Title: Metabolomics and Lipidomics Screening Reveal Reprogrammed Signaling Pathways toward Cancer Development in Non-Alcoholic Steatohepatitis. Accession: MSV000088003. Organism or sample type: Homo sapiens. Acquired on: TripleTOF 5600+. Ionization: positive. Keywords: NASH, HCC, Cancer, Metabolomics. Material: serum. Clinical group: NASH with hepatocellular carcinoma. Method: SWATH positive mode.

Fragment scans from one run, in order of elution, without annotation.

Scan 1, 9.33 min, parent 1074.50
# ProductMz,rel_int
740.2877,616
741.2817,262
869.3308,387
909.3318,419
926.3514,716
927.3601,331
1045.4153,616
1046.4353,422
1054.5719,218
1055.4163,213
1055.5438,999
1056.3815,394
1056.5444,809
1057.5264,302
1059.2727,260
1060.0298,280
1062.6243,390
1063.2762,261
1065.5461,220
1066.5848,224
1067.5800,287
1068.5734,230

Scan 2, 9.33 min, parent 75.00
# ProductMz,rel_int
50.0110,27
53.0030,145
54.0026,28
54.0410,83
55.0569,42
56.9676,87
58.0655,29
59.0509,999
60.0524,45
60.0821,44
61.0380,231
65.0361,30
69.0463,308
70.0645,47
72.0801,32
73.0642,80

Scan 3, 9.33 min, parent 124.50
# ProductMz,rel_int
55.0527,55
56.0500,69
58.0647,817
59.0476,212
59.0719,190
61.0330,79
65.0379,117
70.0640,130
72.0430,78
72.0805,273
73.0634,285
77.0382,291
93.0608,81
105.0318,173
108.0794,98
114.0670,68
114.0901,57
116.0742,52
118.0856,999
119.0872,183
120.0861,74
122.0978,56

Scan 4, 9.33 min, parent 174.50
# ProductMz,rel_int
57.0669,213
73.0638,424
77.0373,493
91.0537,290
93.0651,300
97.9693,217
105.0331,553
115.0512,242
116.0690,267
121.0932,358
131.0862,243
135.0430,789
149.0261,639
149.1194,216
150.0913,252
156.0837,229
158.0970,320
162.1143,999
163.0388,261
163.1217,360
170.0938,258
171.1040,314

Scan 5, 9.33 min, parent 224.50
# ProductMz,rel_int
59.0493,106
73.0657,999
91.0548,66
93.0706,82
111.0456,62
129.0702,67
131.1084,369
149.0247,240
155.0724,126
159.0671,78
165.0554,109
173.0827,125
175.1284,51
177.0552,58
203.1095,52
205.1613,284
206.1643,67
207.1613,306
208.1669,57
217.1087,223
220.1839,79
222.1131,58

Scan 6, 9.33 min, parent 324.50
# ProductMz,rel_int
59.0591,286
133.0876,459
147.0630,385
151.0965,280
155.0746,295
213.1007,408
241.0941,320
251.0592,280
255.1131,353
275.2042,378
283.1139,334
295.2138,393
301.1227,999
302.1085,809
303.1295,524
305.1098,282
306.1221,372
307.1066,373
311.1873,311
314.1512,327
315.0869,536
317.1251,446

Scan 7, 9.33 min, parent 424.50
# ProductMz,rel_int
89.0608,714
131.0728,138
133.0882,999
145.0603,141
177.1141,727
195.1270,135
221.1401,297
239.1531,143
265.1663,151
371.2379,182
384.2375,162
403.2350,283
404.2301,174
406.2494,272
409.1803,150
411.1386,179
412.7509,164
413.2627,172
414.7646,275
415.2653,308
417.1658,168
419.2321,169

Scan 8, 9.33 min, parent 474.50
# ProductMz,rel_int
89.0604,717
133.0873,999
177.1144,532
221.0857,312
341.0206,878
342.0199,277
369.1255,278
371.2335,252
429.0894,584
443.2763,332
445.1235,706
446.1259,320
447.1183,257
453.2237,389
456.7782,430
457.2761,386
459.2834,363
465.2049,292
465.2878,529
467.2235,283
470.2771,333
471.2789,294

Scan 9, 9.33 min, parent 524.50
# ProductMz,rel_int
89.0573,351
133.0861,585
147.0651,339
177.1133,230
281.0497,999
282.0518,340
283.0507,275
293.1412,235
487.3093,777
501.2892,490
502.2960,248
503.1039,356
503.3025,345
507.2294,369
509.2897,749
510.2836,337
511.2328,239
518.3270,230
519.1445,460
520.1456,286
520.3339,368
521.3394,258

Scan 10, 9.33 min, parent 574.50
# ProductMz,rel_int
89.0593,240
133.0858,370
177.1113,166
239.1464,116
545.3190,190
547.3383,101
551.2372,121
552.2390,108
553.3144,440
553.8320,115
554.3304,225
555.3017,110
560.3289,140
562.3475,304
563.2548,153
564.3611,198
565.2819,120
567.3237,591
567.8346,177
569.2948,999
570.3008,349
571.3008,175

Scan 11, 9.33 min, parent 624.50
# ProductMz,rel_int
89.0598,160
120.0814,730
133.0867,366
166.0869,999
167.0901,149
177.1102,302
240.1360,149
283.1775,136
313.1597,246
382.1739,183
497.2036,383
498.2047,138
589.3431,137
597.8611,195
606.3735,160
611.2449,390
611.3614,214
612.2403,178
619.7571,384
619.8716,243
620.2571,320
620.3721,144

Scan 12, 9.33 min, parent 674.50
# ProductMz,rel_int
89.0610,300
133.0881,727
177.1116,465
633.3784,280
633.8754,315
641.8817,573
642.3908,659
650.3991,755
650.9022,772
651.4066,387
652.3607,332
657.3482,265
657.7153,623
658.2185,302
660.8643,408
661.3697,280
663.9019,456
664.4079,325
669.3024,461
671.3275,533
672.4152,999
672.9197,622

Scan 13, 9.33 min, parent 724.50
# ProductMz,rel_int
120.0809,240
177.0888,563
324.1579,212
698.7911,260
699.2853,999
699.7855,716
700.2860,439
704.8906,240
705.4312,258
710.2720,364
711.2885,235
713.3400,453
714.3297,196
714.4392,192
715.3552,229
717.3722,707
718.2573,489
718.3989,199
718.7550,264
719.2544,200
719.3896,199
721.2648,276

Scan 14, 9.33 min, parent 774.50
# ProductMz,rel_int
753.4618,253
754.4587,200
754.6412,186
755.9767,228
757.3566,999
758.2268,287
758.3749,206
759.2262,336
760.2211,202
761.2455,225
761.3878,724
762.4051,331
763.4275,519
764.4125,260
766.4740,241
766.6902,207
767.4631,319
768.4760,198
769.4661,208
770.9846,216
771.4744,217
771.6787,255

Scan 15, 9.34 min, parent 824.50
# ProductMz,rel_int
797.4890,91
797.9880,83
798.4867,110
801.3915,434
802.3903,240
803.4763,80
804.5011,95
805.4228,999
806.4233,498
807.4358,397
808.4747,114
810.4858,80
811.3055,104
811.5001,183
812.4980,134
814.2587,96
814.7526,122
819.7393,79
821.0165,103
821.2649,75
821.5123,108
822.0149,80

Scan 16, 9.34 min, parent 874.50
# ProductMz,rel_int
849.5258,98
850.4573,352
851.4637,489
852.4556,145
853.0338,111
853.2834,199
853.5310,296
853.7809,161
854.0305,137
855.5201,214
856.5223,146
858.7643,103
860.5215,123
862.5140,100
862.7644,107
864.5200,102
868.5172,650
869.3278,131
869.5222,292
870.5249,101
872.3348,113
872.5424,999

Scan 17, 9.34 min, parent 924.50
# ProductMz,rel_int
895.5197,252
904.5441,142
904.8105,146
905.0721,137
905.5645,172
905.7911,135
906.3060,146
908.0595,142
908.5646,300
908.8194,366
909.0639,410
909.3168,293
909.5650,168
912.3040,174
912.5417,999
913.5530,756
914.5477,310
915.5636,182
917.4922,503
918.5309,237
919.4843,265
922.8072,152

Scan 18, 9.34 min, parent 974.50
# ProductMz,rel_int
939.5571,203
950.8282,106
951.2868,120
951.5838,135
952.5566,121
955.0714,107
956.5668,999
957.5651,676
958.3416,135
958.5746,268
959.5909,98
961.5261,484
962.5376,175
963.5725,189
964.1013,102
964.3471,149
964.5913,123
964.8527,123
965.3506,134
967.3494,102
968.6027,122
971.3718,132

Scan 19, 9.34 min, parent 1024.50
# ProductMz,rel_int
998.8549,372
1001.5806,365
1003.3741,327
1005.4440,426
1006.1540,366
1013.0983,344
1013.5539,367
1013.9837,901
1014.5027,999
1014.9985,687
1015.4975,459
1016.6279,412
1017.5981,329
1018.3638,306
1018.5924,529
1019.5973,599
1020.2988,307
1020.6282,352
1021.0073,476
1021.2891,299
1021.5323,422
1021.5999,322

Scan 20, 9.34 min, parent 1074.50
# ProductMz,rel_int
611.2462,234
740.2853,471
869.3276,484
909.3123,209
926.3459,847
927.3458,259
1045.4269,617
1046.4215,348
1055.3990,235
1055.5494,999
1056.4167,510
1056.5497,570
1057.4064,331
1057.5980,262
1058.3905,303
1062.6382,253
1065.5311,292
1065.5801,203
1065.9276,203
1066.5537,295
1067.5844,254
1068.5750,212

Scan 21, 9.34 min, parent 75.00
# ProductMz,rel_int
53.0025,155
53.0387,41
53.9982,37
55.0535,23
58.0395,60
59.0489,999
60.0462,120
60.0802,79
61.0288,127
61.0789,24
69.0452,185
70.0405,25
70.0658,59
72.0432,21
72.0819,39

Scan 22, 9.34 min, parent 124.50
# ProductMz,rel_int
51.0234,58
55.0549,58
58.0654,735
59.0494,179
59.0727,182
65.0384,184
70.0660,110
72.0816,132
73.0638,179
77.0383,209
79.0552,89
80.0250,77
91.0565,107
92.0498,56
103.0573,65
104.0494,51
105.0340,138
108.0806,99
109.0111,64
114.0649,89
118.0864,999
121.0325,49

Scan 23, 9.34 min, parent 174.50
# ProductMz,rel_int
59.0487,224
73.0663,285
77.0370,271
91.0530,420
103.0396,228
105.0322,674
105.0687,327
115.0513,269
120.0798,327
131.0848,248
135.0434,699
135.1101,229
137.0597,222
149.0254,855
149.0986,275
150.0942,341
151.0945,300
162.1142,999
163.0384,417
170.0959,318
171.0956,275
172.1070,231

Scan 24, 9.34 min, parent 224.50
# ProductMz,rel_int
57.0708,54
59.0500,114
73.0653,999
74.0688,67
77.0393,73
91.0546,86
93.0706,72
131.1077,285
149.0231,219
155.0722,70
159.0665,70
165.0563,117
173.0821,93
177.0614,50
205.1582,154
207.1336,46
207.1605,298
208.1644,73
217.1071,220
219.0589,68
219.1748,51
220.1844,45

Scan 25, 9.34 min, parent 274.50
# ProductMz,rel_int
57.0690,32
121.0266,51
133.0859,27
149.0223,999
150.0249,154
161.0963,33
175.1124,22
201.0462,31
201.1124,45
205.0841,99
221.1095,21
239.1474,28
241.1004,34
245.1371,44
246.1394,27
251.1153,25
252.1568,26
258.1068,39
267.1526,36
269.1377,29
270.2785,25
271.0977,29

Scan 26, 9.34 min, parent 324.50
# ProductMz,rel_int
114.8911,268
119.0855,354
133.0870,367
228.1045,284
240.0955,282
251.1205,277
255.1143,551
256.1029,357
269.1304,309
283.1718,294
295.2166,498
301.1208,999
302.1093,446
302.1418,268
311.1552,310
313.1204,299
313.1661,323
315.1320,288
317.1111,398
317.1745,384
318.1945,386
321.1359,485

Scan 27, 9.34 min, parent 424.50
# ProductMz,rel_int
89.0603,739
131.0715,122
133.0867,999
149.0236,129
177.1124,690
221.0849,141
221.1381,203
239.1523,150
371.2279,175
384.2349,150
403.2153,308
404.2368,201
406.2531,191
411.1539,129
412.7457,130
414.7617,365
415.2606,331
416.2552,123
417.1985,126
419.1717,231
420.1571,108
421.2220,179

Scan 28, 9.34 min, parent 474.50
# ProductMz,rel_int
89.0598,708
133.0857,999
177.1118,436
221.0856,235
287.1462,211
341.0175,668
342.0202,242
371.2265,232
429.0882,466
445.1185,585
446.1221,242
448.2613,284
453.2124,454
456.7731,367
457.2694,258
458.2799,240
459.2811,309
461.1820,229
463.2643,208
465.1955,209
465.2809,645
470.2728,240

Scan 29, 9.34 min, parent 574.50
# ProductMz,rel_int
89.0592,175
133.0858,405
177.1137,207
283.1774,109
545.3198,146
547.3329,116
551.2402,129
553.3124,389
553.8326,182
554.3339,204
555.2612,117
560.3271,125
562.3441,238
563.2980,153
564.3562,123
565.2518,116
567.3210,542
567.8364,132
568.2737,107
569.2962,999
570.2982,369
571.3073,107

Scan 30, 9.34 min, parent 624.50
# ProductMz,rel_int
120.0814,601
133.0868,231
166.0872,999
167.0901,165
177.1110,176
313.1564,225
370.1777,121
382.1749,156
497.2027,252
537.2145,144
589.3475,134
597.8598,161
606.3726,181
610.1798,116
611.2464,331
611.3605,192
612.2264,181
619.7552,641
619.8720,123
620.2560,548
620.3776,144
620.7595,294
